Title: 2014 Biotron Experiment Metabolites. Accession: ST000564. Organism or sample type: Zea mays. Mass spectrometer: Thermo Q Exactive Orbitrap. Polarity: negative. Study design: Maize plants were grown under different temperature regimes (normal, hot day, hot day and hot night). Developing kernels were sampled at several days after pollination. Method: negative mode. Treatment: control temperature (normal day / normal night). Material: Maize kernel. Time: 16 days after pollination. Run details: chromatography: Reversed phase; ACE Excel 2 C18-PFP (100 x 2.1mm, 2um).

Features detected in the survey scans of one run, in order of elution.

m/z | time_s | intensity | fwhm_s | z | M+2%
192.9698 | 65 | 1.2e5 | 11 | - | -
533.0891 | 65 | 9.0e4 | 12 | - | -
370.1349 | 66 | 2.1e5 | 12 | - | -
415.0250 | 66 | 1.3e5 | 12 | - | -
499.0918 | 66 | 7.7e4 | 5 | - | -
121.0295 | 66 | 3.7e4 | 12 | - | -
305.0279 | 66 | 3.4e4 | 3 | - | -
190.9727 | 67 | 3.3e5 | 17 | - | -
276.0247 | 67 | 2.8e5 | 12 | - | -
181.0122 | 67 | 2.5e5 | 18 | - | -
117.0078 | 67 | 1.4e5 | 11 | - | -
519.0940 | 67 | 1.2e5 | 7 | - | -
617.0699 | 67 | 9.4e4 | 10 | - | -
180.0157 | 67 | 7.0e4 | 10 | - | -
196.9844 | 67 | 2.8e5 | 15 | - | -
647.1004 | 67 | 2.2e5 | 13 | 1 | -
439.0039 | 67 | 1.8e5 | 6 | - | -
445.0212 | 67 | 1.3e5 | 9 | - | -
821.1528 | 67 | 8.2e4 | 5 | - | -
519.0495 | 68 | 2.4e5 | 14 | 1 | -
385.0977 | 68 | 1.5e5 | 12 | - | -
456.0669 | 68 | 1.1e5 | 7 | - | -
995.2320 | 68 | 9.3e4 | 3 | - | -
536.0394 | 68 | 5.1e4 | 8 | - | -
559.1994 | 68 | 4.1e4 | 5 | - | -
637.1832 | 69 | 1.7e5 | 12 | - | -
173.0454 | 69 | 1.6e5 | 14 | - | -
480.0775 | 69 | 1.4e5 | 9 | - | -
310.9521 | 69 | 1.3e5 | 11 | - | -
144.0298 | 69 | 7.6e4 | 12 | - | -
252.9616 | 69 | 3.1e5 | 17 | - | -
320.9539 | 69 | 2.3e5 | 9 | - | -
664.1595 | 69 | 2.0e5 | 10 | - | -
669.0805 | 69 | 1.4e5 | 11 | - | -
139.0035 | 69 | 1.2e5 | 8 | - | -
654.1191 | 69 | 9.9e4 | 6 | - | -
487.1286 | 69 | 8.5e4 | 10 | - | -
768.1382 | 70 | 2.3e5 | 12 | - | -
498.1150 | 70 | 1.9e5 | 15 | - | -
607.1729 | 70 | 1.3e5 | 11 | - | -
